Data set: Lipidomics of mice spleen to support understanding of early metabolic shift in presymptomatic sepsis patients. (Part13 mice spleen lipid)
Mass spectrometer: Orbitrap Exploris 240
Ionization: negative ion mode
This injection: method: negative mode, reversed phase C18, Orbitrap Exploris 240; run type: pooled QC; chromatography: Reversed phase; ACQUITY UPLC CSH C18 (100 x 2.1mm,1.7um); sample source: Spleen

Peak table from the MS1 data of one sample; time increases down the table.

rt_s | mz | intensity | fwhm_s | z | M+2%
552 | 795.550 | 3.5e5 | 31 | - | -
553 | 846.547 | 2.3e6 | 12 | - | -
553 | 768.532 | 8.8e5 | 12 | - | -
553 | 1043.177 | 6.3e5 | 12 | 1 | -
553 | 976.505 | 6.0e5 | 12 | - | -
553 | 862.519 | 3.3e5 | 12 | 1 | -
554 | 908.517 | 1.3e6 | 12 | - | -
554 | 914.533 | 5.7e5 | 14 | 1 | -
555 | 847.550 | 1.1e6 | 12 | - | -
555 | 909.521 | 6.1e5 | 12 | - | -
555 | 769.535 | 4.0e5 | 12 | - | -
555 | 977.508 | 3.0e5 | 13 | - | -
556 | 371.066 | 6.6e5 | 13 | 1 | 22
556 | 878.215 | 6.4e5 | 22 | - | -
556 | 879.214 | 5.7e5 | 22 | 1 | -
557 | 838.559 | 1.8e6 | 10 | 1 | 18
557 | 921.150 | 4.4e5 | 8 | 1 | 70
558 | 814.596 | 6.0e5 | 12 | 1 | -
559 | 493.242 | 3.6e5 | 42 | - | -
562 | 210.950 | 6.9e5 | 64 | - | -
562 | 215.868 | 3.7e5 | 18 | - | -
562 | 221.842 | 3.5e5 | 12 | - | -
562 | 299.002 | 3.1e5 | 43 | - | -
563 | 256.955 | 6.1e5 | 56 | - | -
563 | 219.845 | 5.4e5 | 12 | - | -
563 | 1030.092 | 3.5e5 | 11 | - | -
565 | 1199.120 | 3.2e5 | 12 | 1 | 108
565 | 1032.090 | 5.1e5 | 12 | 1 | -
565 | 1031.093 | 3.3e5 | 11 | - | -
566 | 877.214 | 8.2e5 | 24 | - | -
569 | 724.528 | 7.9e5 | 14 | - | -
569 | 698.513 | 1.2e6 | 10 | 1 | 12
569 | 934.533 | 9.8e5 | 14 | 1 | 20
570 | 794.547 | 6.6e5 | 14 | - | -
570 | 1133.133 | 3.4e5 | 11 | 1 | -
571 | 990.166 | 3.1e6 | 10 | 1 | 63
571 | 725.532 | 3.8e5 | 15 | - | -
571 | 1004.217 | 3.8e5 | 12 | - | -
571 | 872.563 | 1.8e6 | 14 | 1 | 14
572 | 1002.520 | 5.5e5 | 14 | 1 | 22
